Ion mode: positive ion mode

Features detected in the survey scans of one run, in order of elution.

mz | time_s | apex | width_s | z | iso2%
401.115 | 233 | 7.4e1 | 5 | - | -
382.089 | 233 | 6.8e1 | 3 | - | -
383.116 | 233 | 6.4e1 | 3 | - | -
533.997 | 233 | 5.3e1 | 3 | - | -
219.057 | 233 | 4.2e1 | 4 | - | -
177.076 | 233 | 3.8e1 | 3 | - | -
403.115 | 233 | 5.1e1 | 3 | - | -
431.107 | 234 | 3.8e1 | 4 | - | -
398.106 | 234 | 3.4e1 | 4 | - | -
193.125 | 234 | 5.9e1 | 2 | - | -
141.960 | 236 | 7.0e1 | 4 | - | -
355.109 | 237 | 3.3e1 | 5 | - | -
741.214 | 238 | 1.4e2 | 3 | 1 | 16
440.037 | 238 | 1.3e2 | 3 | - | -
810.117 | 238 | 8.8e1 | 4 | - | -
795.223 | 238 | 7.2e1 | 4 | - | -
208.067 | 238 | 7.0e1 | 6 | - | -
432.182 | 238 | 5.7e1 | 3 | - | -
433.109 | 239 | 9.5e1 | 3 | - | -
409.106 | 239 | 8.3e1 | 3 | - | -
441.048 | 239 | 7.7e1 | 3 | - | -
386.120 | 239 | 4.7e1 | 3 | - | -
530.208 | 239 | 1.3e2 | 3 | - | -
595.151 | 239 | 4.7e1 | 4 | - | -
538.183 | 240 | 4.8e1 | 4 | - | -
387.200 | 240 | 5.5e1 | 4 | - | -
354.110 | 242 | 4.5e1 | 3 | - | -
355.114 | 242 | 3.6e1 | 4 | - | -
191.032 | 242 | 3.5e1 | 3 | - | -
291.169 | 243 | 4.8e1 | 3 | - | -
379.091 | 244 | 6.6e1 | 4 | - | -
787.222 | 244 | 4.8e1 | 4 | - | -
492.145 | 244 | 8.7e1 | 2 | - | -
158.003 | 248 | 9.9e1 | 4 | - | -
154.990 | 248 | 3.4e1 | 2 | - | -
141.958 | 249 | 8.6e1 | 54 | - | -
111.981 | 249 | 3.5e1 | 12 | - | -
354.116 | 250 | 8.2e1 | 2 | - | -
207.064 | 250 | 7.4e1 | 4 | - | -
193.048 | 252 | 4.1e1 | 4 | - | -
476.295 | 253 | 5.3e1 | 4 | - | -
484.173 | 253 | 4.8e1 | 4 | - | -
433.111 | 255 | 1.5e2 | 4 | - | -
162.054 | 256 | 1.6e2 | 4 | - | -
698.168 | 256 | 5.9e1 | 3 | - | -
700.150 | 256 | 4.1e1 | 3 | - | -
162.052 | 257 | 1.6e2 | 4 | - | -
340.154 | 257 | 1.5e2 | 3 | - | -
231.045 | 257 | 9.0e1 | 3 | - | -
127.038 | 257 | 8.4e1 | 4 | - | -
417.064 | 257 | 6.2e1 | 3 | - | -
345.114 | 257 | 5.2e1 | 4 | - | -
109.026 | 257 | 3.2e1 | 3 | - | -
376.037 | 257 | 5.0e1 | 4 | - | -
449.106 | 258 | 6.2e1 | 3 | - | -
128.952 | 259 | 7.0e1 | 9 | - | -
154.988 | 259 | 3.3e1 | 6 | - | -
235.551 | 260 | 1.3e2 | 2 | - | -
237.185 | 260 | 7.9e1 | 5 | - | -
162.092 | 261 | 4.4e1 | 2 | - | -
344.152 | 261 | 3.3e1 | 4 | - | -
741.219 | 261 | 1.1e2 | 5 | 1 | 15
575.169 | 262 | 1.0e2 | 3 | 1 | -
772.260 | 262 | 4.1e1 | 3 | - | -
207.136 | 263 | 6.2e1 | 4 | - | -
520.324 | 263 | 4.7e1 | 3 | - | -
315.132 | 263 | 5.3e1 | 4 | - | -
477.182 | 263 | 3.2e1 | 2 | - | -
443.295 | 264 | 8.4e1 | 3 | - | -
512.201 | 266 | 4.1e1 | 3 | - | -
512.191 | 267 | 3.9e1 | 8 | - | -
799.334 | 267 | 1.3e2 | 4 | 1 | -
452.033 | 268 | 6.0e1 | 4 | - | -
514.213 | 268 | 4.7e1 | 3 | - | -
130.064 | 268 | 9.0e1 | 3 | - | -
208.080 | 268 | 8.5e1 | 3 | - | -
205.043 | 268 | 6.5e1 | 3 | - | -
370.129 | 268 | 4.9e1 | 3 | - | -
503.997 | 268 | 4.2e1 | 3 | 1 | -
224.075 | 268 | 3.4e1 | 4 | - | -
479.069 | 268 | 3.3e1 | 4 | - | -
111.982 | 270 | 3.3e1 | 19 | - | -
741.217 | 272 | 5.2e1 | 3 | - | -
102.013 | 272 | 5.6e1 | 27 | - | -
225.147 | 273 | 9.4e1 | 4 | - | -
441.114 | 273 | 6.1e1 | 3 | - | -
440.109 | 273 | 1.1e2 | 5 | - | -
165.127 | 273 | 5.6e1 | 3 | - | -
189.128 | 273 | 4.6e1 | 3 | - | -
336.141 | 274 | 4.8e1 | 3 | - | -
336.145 | 274 | 3.9e1 | 3 | - | -
186.956 | 275 | 7.0e1 | 57 | - | -
528.050 | 276 | 9.5e1 | 3 | 1 | -
111.978 | 276 | 3.5e1 | 7 | - | -
601.148 | 276 | 3.2e1 | 3 | - | -
632.073 | 277 | 9.7e1 | 4 | - | -
287.057 | 277 | 3.7e1 | 3 | - | -
961.387 | 278 | 3.4e1 | 3 | - | -
503.186 | 279 | 7.2e1 | 4 | - | -
130.007 | 279 | 6.8e1 | 53 | - | -
219.100 | 281 | 8.1e1 | 3 | - | -
186.954 | 282 | 7.3e1 | 15 | - | -
154.991 | 282 | 3.5e1 | 13 | - | -
783.294 | 283 | 3.7e1 | 4 | - | -
111.984 | 283 | 3.3e1 | 3 | - | -
374.136 | 284 | 6.7e1 | 4 | - | -
512.201 | 284 | 3.5e1 | 5 | - | -
410.024 | 284 | 3.3e1 | 3 | - | -
450.189 | 287 | 1.0e2 | 5 | - | -
472.060 | 287 | 9.2e1 | 3 | - | -
464.201 | 287 | 6.7e1 | 3 | - | -
473.073 | 287 | 5.3e1 | 4 | - | -
457.102 | 288 | 1.0e2 | 4 | - | -
155.069 | 288 | 1.0e2 | 4 | - | -
257.099 | 288 | 6.2e1 | 4 | - | -
123.043 | 288 | 3.5e1 | 5 | - | -
355.111 | 289 | 5.9e1 | 5 | - | -
154.985 | 289 | 3.8e1 | 6 | - | -
317.043 | 292 | 3.3e1 | 5 | - | -
350.002 | 293 | 1.2e2 | 5 | - | -
1144.184 | 293 | 3.6e1 | 3 | - | -
737.080 | 293 | 1.6e2 | 4 | 1 | 46
517.129 | 293 | 1.4e2 | 5 | - | -
379.034 | 293 | 1.1e2 | 4 | - | -
706.123 | 293 | 1.0e2 | 6 | - | -
426.155 | 293 | 9.9e1 | 4 | - | -
394.008 | 293 | 8.1e1 | 5 | - | -
229.974 | 293 | 6.4e1 | 7 | - | -
1038.264 | 293 | 6.3e1 | 4 | 1 | -
803.122 | 293 | 5.8e1 | 3 | - | -
413.011 | 293 | 5.6e1 | 5 | 1 | -
663.108 | 293 | 5.3e1 | 5 | - | -
373.074 | 293 | 5.3e1 | 4 | - | -
589.104 | 293 | 5.3e1 | 5 | - | -
499.067 | 293 | 4.7e1 | 3 | - | -
547.131 | 293 | 4.6e1 | 4 | - | -
513.201 | 293 | 4.2e1 | 3 | 1 | -
335.059 | 293 | 4.2e1 | 4 | - | -
664.122 | 293 | 3.5e1 | 4 | - | -
1417.234 | 294 | 1.6e2 | 4 | 1 | -
679.140 | 294 | 1.6e2 | 4 | 1 | -
681.158 | 294 | 1.4e2 | 3 | - | -
1385.268 | 294 | 1.3e2 | 3 | 1 | 37
633.102 | 294 | 1.3e2 | 4 | - | -
719.107 | 294 | 1.3e2 | 3 | - | -
987.193 | 294 | 1.2e2 | 3 | - | -
1059.148 | 294 | 1.0e2 | 3 | 1 | -
1414.230 | 294 | 1.0e2 | 4 | - | -
704.143 | 294 | 9.4e1 | 4 | - | -
1073.149 | 294 | 9.3e1 | 4 | - | -
1079.148 | 294 | 7.9e1 | 4 | - | -
503.107 | 294 | 7.9e1 | 4 | 1 | -
327.062 | 294 | 7.6e1 | 4 | - | -
1143.210 | 294 | 6.6e1 | 2 | - | -
733.086 | 294 | 6.0e1 | 3 | - | -
695.141 | 294 | 5.9e1 | 4 | - | -
1413.232 | 294 | 5.8e1 | 3 | - | -
207.288 | 294 | 5.2e1 | 3 | - | -
331.113 | 294 | 4.7e1 | 2 | - | -
326.062 | 294 | 4.7e1 | 5 | - | -
1089.140 | 294 | 3.4e1 | 4 | - | -
396.015 | 294 | 3.2e1 | 3 | - | -
517.123 | 294 | 1.6e2 | 3 | - | -
619.063 | 294 | 8.3e1 | 4 | - | -
545.121 | 294 | 8.0e1 | 3 | - | -
413.008 | 294 | 7.1e1 | 6 | - | -
412.002 | 294 | 7.0e1 | 5 | - | -
355.065 | 294 | 6.3e1 | 4 | - | -
1399.219 | 294 | 5.4e1 | 3 | 1 | 64
743.081 | 294 | 5.2e1 | 3 | - | -
1043.187 | 294 | 4.7e1 | 3 | - | -
391.052 | 294 | 4.5e1 | 6 | - | -
825.319 | 294 | 3.3e1 | 4 | - | -
392.038 | 295 | 1.5e2 | 5 | - | -
601.059 | 295 | 5.7e1 | 3 | - | -
440.003 | 295 | 3.8e1 | 7 | - | -
707.129 | 295 | 3.3e1 | 4 | - | -
469.177 | 295 | 1.3e2 | 5 | 1 | -
251.183 | 295 | 5.9e1 | 4 | - | -
367.009 | 295 | 4.5e1 | 2 | - | -
365.166 | 296 | 8.0e1 | 4 | - | -
730.091 | 298 | 4.3e1 | 3 | - | -
363.062 | 298 | 1.3e2 | 8 | - | -
209.068 | 298 | 6.8e1 | 6 | - | -
207.416 | 298 | 4.2e1 | 4 | - | -
436.023 | 299 | 1.5e2 | 7 | - | -
379.040 | 299 | 1.5e2 | 5 | - | -
393.991 | 299 | 7.0e1 | 4 | - | -
733.078 | 299 | 5.2e1 | 5 | - | -
545.130 | 299 | 3.4e1 | 3 | - | -
372.120 | 299 | 6.7e1 | 4 | - | -
437.019 | 300 | 4.5e1 | 3 | - | -
386.141 | 300 | 3.7e1 | 5 | - | -
1181.280 | 301 | 4.1e1 | 5 | 1 | -
176.107 | 303 | 4.0e1 | 4 | - | -
182.977 | 303 | 3.3e1 | 6 | - | -
182.188 | 304 | 9.8e1 | 4 | - | -
191.034 | 305 | 3.4e1 | 3 | - | -
559.198 | 307 | 5.0e1 | 4 | - | -
154.989 | 307 | 3.7e1 | 13 | - | -
541.188 | 307 | 3.5e1 | 4 | - | -
335.054 | 307 | 5.9e1 | 5 | - | -
541.178 | 307 | 3.3e1 | 4 | - | -
111.018 | 311 | 6.6e1 | 27 | - | -
191.142 | 312 | 3.3e1 | 6 | - | -
518.023 | 313 | 1.4e2 | 4 | - | -
188.108 | 313 | 9.5e1 | 5 | - | -
520.014 | 313 | 6.1e1 | 4 | - | -
420.055 | 313 | 4.9e1 | 4 | - | -
847.251 | 313 | 3.7e1 | 4 | - | -
502.055 | 313 | 3.6e1 | 4 | - | -
124.111 | 313 | 1.1e2 | 5 | 1 | -
238.093 | 313 | 7.9e1 | 5 | - | -
204.085 | 313 | 7.4e1 | 4 | - | -
385.144 | 313 | 4.9e1 | 4 | - | -
400.142 | 314 | 7.8e1 | 6 | - | -
238.089 | 314 | 7.3e1 | 4 | - | -
747.320 | 318 | 7.7e1 | 3 | - | -
748.313 | 318 | 4.0e1 | 5 | - | -
839.327 | 320 | 8.0e1 | 6 | 1 | -
823.330 | 320 | 4.6e1 | 6 | 1 | 48
111.981 | 322 | 3.4e1 | 9 | - | -
592.172 | 325 | 1.5e2 | 5 | - | -
541.186 | 325 | 4.8e1 | 3 | 1 | -
502.161 | 325 | 4.8e1 | 5 | - | -
1202.378 | 325 | 1.2e2 | 5 | 1 | -
207.062 | 326 | 9.1e1 | 7 | - | -
624.212 | 326 | 6.4e1 | 6 | - | -
615.161 | 326 | 4.5e1 | 3 | - | -
559.144 | 326 | 3.8e1 | 3 | - | -
557.156 | 326 | 3.3e1 | 5 | - | -
638.242 | 326 | 3.3e1 | 5 | - | -
593.180 | 326 | 7.4e1 | 5 | 1 | -
692.100 | 326 | 3.7e1 | 6 | - | -
615.171 | 328 | 3.4e1 | 2 | - | -
182.974 | 329 | 3.4e1 | 3 | - | -
154.993 | 329 | 3.3e1 | 3 | - | -
128.951 | 330 | 8.3e1 | 64 | - | -
610.209 | 330 | 6.6e1 | 6 | 1 | -
457.205 | 335 | 4.4e1 | 7 | - | -
186.956 | 337 | 8.4e1 | 53 | - | -
111.982 | 337 | 3.8e1 | 27 | - | -
575.170 | 341 | 1.4e2 | 7 | - | -
102.013 | 342 | 5.3e1 | 29 | - | -
141.958 | 342 | 7.4e1 | 37 | - | -
202.125 | 342 | 5.7e1 | 6 | - | -
143.039 | 342 | 3.4e1 | 39 | - | -
777.325 | 343 | 4.6e1 | 7 | - | -
149.949 | 343 | 3.1e1 | 2 | - | -
592.176 | 344 | 7.5e1 | 6 | 1 | -
207.063 | 344 | 6.3e1 | 7 | - | -
309.225 | 344 | 6.2e1 | 4 | - | -
351.104 | 344 | 4.0e1 | 7 | - | -
559.165 | 344 | 3.7e1 | 5 | - | -
158.001 | 345 | 1.1e2 | 186 | - | -
457.199 | 345 | 4.4e1 | 7 | - | -
647.110 | 345 | 3.6e1 | 12 | - | -
617.143 | 345 | 3.5e1 | 5 | - | -
809.316 | 345 | 8.9e1 | 7 | 1 | -
309.220 | 346 | 6.9e1 | 3 | - | -
370.121 | 347 | 6.0e1 | 7 | - | -
141.957 | 351 | 5.4e1 | 5 | - | -
154.987 | 352 | 4.5e1 | 32 | - | -
534.037 | 354 | 1.4e2 | 8 | 1 | 47
252.109 | 354 | 1.4e2 | 3 | - | -
892.293 | 354 | 5.1e1 | 7 | - | -
434.072 | 354 | 1.2e2 | 7 | 1 | -
955.235 | 354 | 9.5e1 | 6 | 1 | -
453.072 | 354 | 9.0e1 | 7 | - | -
502.077 | 354 | 8.1e1 | 7 | - | -
899.235 | 354 | 7.4e1 | 6 | - | -
766.135 | 354 | 6.9e1 | 6 | 1 | -
891.274 | 354 | 4.9e1 | 7 | - | -
170.100 | 354 | 4.3e1 | 7 | - | -
121.101 | 354 | 4.2e1 | 6 | - | -
979.192 | 354 | 4.1e1 | 4 | - | -
1009.156 | 354 | 3.7e1 | 6 | 1 | -
972.257 | 354 | 3.7e1 | 5 | - | -
592.184 | 354 | 3.5e1 | 4 | - | -
672.151 | 354 | 3.3e1 | 6 | - | -
530.043 | 354 | 3.2e1 | 6 | - | -
929.205 | 354 | 3.2e1 | 4 | - | -
478.120 | 355 | 1.2e2 | 6 | 1 | 23
524.132 | 355 | 8.1e1 | 6 | - | -
430.125 | 355 | 3.4e1 | 5 | - | -
186.129 | 355 | 4.6e1 | 7 | - | -
436.111 | 355 | 4.5e1 | 5 | - | -
424.120 | 355 | 3.4e1 | 5 | - | -
540.045 | 355 | 3.3e1 | 3 | - | -
414.156 | 356 | 1.5e2 | 8 | 1 | 14
533.041 | 356 | 7.9e1 | 6 | - | -
423.117 | 356 | 4.7e1 | 6 | - | -
449.080 | 356 | 4.7e1 | 5 | - | -
1026.174 | 356 | 3.3e1 | 5 | - | -
452.075 | 356 | 1.3e2 | 5 | - | -
401.164 | 356 | 3.6e1 | 6 | - | -
957.229 | 356 | 3.2e1 | 3 | - | -
452.080 | 357 | 1.6e2 | 8 | - | -
454.084 | 357 | 5.1e1 | 8 | - | -
540.024 | 357 | 3.2e1 | 3 | - | -
369.110 | 359 | 5.4e1 | 5 | - | -
141.959 | 362 | 6.3e1 | 16 | - | -
575.177 | 362 | 3.8e1 | 2 | - | -
369.112 | 362 | 4.2e1 | 7 | - | -
544.202 | 368 | 5.1e1 | 8 | - | -
111.984 | 369 | 3.6e1 | 27 | - | -
543.205 | 370 | 1.6e2 | 9 | - | -
149.953 | 370 | 3.2e1 | 20 | - | -
112.015 | 371 | 3.6e1 | 39 | - | -
130.007 | 373 | 7.7e1 | 78 | - | -
111.981 | 373 | 3.8e1 | 4 | - | -
169.977 | 374 | 3.4e1 | 5 | - | -
575.169 | 374 | 9.8e1 | 15 | - | -
544.200 | 376 | 4.2e1 | 7 | - | -
576.172 | 379 | 3.5e1 | 7 | - | -
596.108 | 379 | 3.1e1 | 4 | - | -
544.209 | 380 | 5.1e1 | 6 | - | -
154.987 | 380 | 4.3e1 | 20 | - | -
525.191 | 382 | 4.2e1 | 8 | - | -
143.038 | 384 | 3.2e1 | 18 | - | -
342.260 | 385 | 3.3e1 | 8 | - | -
102.013 | 386 | 5.7e1 | 37 | - | -
146.064 | 386 | 4.9e1 | 5 | 1 | -
154.989 | 395 | 4.6e1 | 28 | - | -
102.016 | 397 | 5.7e1 | 5 | - | -
111.981 | 398 | 4.6e1 | 12 | - | -
102.013 | 402 | 5.0e1 | 30 | - | -
171.991 | 405 | 3.5e1 | 3 | - | -
141.959 | 409 | 6.9e1 | 17 | - | -
111.983 | 419 | 5.0e1 | 19 | - | -
154.986 | 421 | 4.2e1 | 5 | - | -
130.966 | 423 | 1.2e2 | 230 | - | -
112.015 | 424 | 4.5e1 | 49 | - | -
154.992 | 425 | 4.3e1 | 4 | - | -
149.953 | 428 | 4.6e1 | 59 | - | -
102.011 | 429 | 4.4e1 | 3 | - | -
130.967 | 432 | 8.2e1 | 8 | - | -
163.037 | 432 | 3.4e1 | 10 | - | -
154.990 | 434 | 4.4e1 | 9 | - | -
169.976 | 435 | 3.7e1 | 26 | - | -
102.014 | 436 | 4.9e1 | 12 | - | -
154.987 | 436 | 4.7e1 | 6 | - | -
111.984 | 438 | 4.2e1 | 11 | - | -
111.980 | 443 | 3.8e1 | 4 | - | -
111.986 | 447 | 3.7e1 | 8 | - | -
154.989 | 449 | 4.5e1 | 15 | - | -
141.959 | 451 | 7.5e1 | 62 | - | -
169.976 | 457 | 3.7e1 | 25 | - | -
130.007 | 458 | 8.4e1 | 259 | - | -
171.992 | 459 | 3.4e1 | 12 | - | -
102.012 | 460 | 4.4e1 | 6 | - | -
156.966 | 461 | 3.3e1 | 15 | - | -
102.015 | 463 | 5.5e1 | 10 | - | -
154.990 | 465 | 4.6e1 | 5 | - | -
149.953 | 478 | 4.7e1 | 62 | - | -
482.224 | 478 | 4.7e1 | 5 | - | -
159.966 | 478 | 3.2e1 | 4 | - | -
482.216 | 479 | 4.8e1 | 11 | 1 | -
186.959 | 479 | 8.4e1 | 8 | - | -
154.989 | 480 | 4.4e1 | 15 | - | -
111.983 | 480 | 4.5e1 | 21 | - | -
102.016 | 484 | 5.7e1 | 5 | - | -
186.955 | 485 | 1.0e2 | 84 | - | -
154.986 | 487 | 4.7e1 | 3 | - | -
102.012 | 487 | 3.8e1 | 10 | - | -
102.015 | 488 | 4.5e1 | 6 | - | -
228.194 | 491 | 6.1e1 | 6 | - | -
141.959 | 493 | 6.9e1 | 71 | - | -
228.195 | 496 | 6.1e1 | 14 | - | -
111.983 | 496 | 4.5e1 | 7 | - | -
158.002 | 497 | 1.2e2 | 246 | - | -
154.991 | 498 | 4.5e1 | 9 | - | -
154.986 | 500 | 5.1e1 | 9 | - | -
110.017 | 504 | 5.5e1 | 184 | - | -
111.985 | 507 | 4.4e1 | 14 | - | -
156.970 | 507 | 3.5e1 | 6 | - | -
128.951 | 509 | 9.9e1 | 250 | - | -
169.978 | 509 | 3.3e1 | 5 | - | -
154.989 | 511 | 4.8e1 | 10 | - | -
169.974 | 512 | 3.9e1 | 4 | - | -
169.976 | 517 | 3.4e1 | 10 | - | -
154.988 | 517 | 5.0e1 | 8 | - | -
186.956 | 518 | 9.3e1 | 44 | - | -
102.012 | 521 | 4.0e1 | 23 | - | -
169.980 | 521 | 3.2e1 | 5 | - | -
102.013 | 528 | 3.7e1 | 11 | - | -
149.953 | 528 | 5.7e1 | 28 | - | -
111.984 | 531 | 4.1e1 | 22 | - | -
115.965 | 531 | 3.3e1 | 36 | - | -
154.987 | 532 | 5.5e1 | 14 | - | -
169.978 | 532 | 3.1e1 | 14 | - | -
281.101 | 535 | 6.3e1 | 3 | - | -
790.373 | 535 | 1.3e2 | 6 | - | -
267.121 | 536 | 1.3e2 | 5 | 1 | -
474.243 | 536 | 1.3e2 | 6 | - | -
432.233 | 536 | 1.3e2 | 23 | 1 | -
486.094 | 536 | 7.4e1 | 14 | - | -
425.133 | 536 | 6.9e1 | 18 | - | -
369.163 | 536 | 5.6e1 | 6 | - | -
487.092 | 536 | 4.7e1 | 7 | - | -
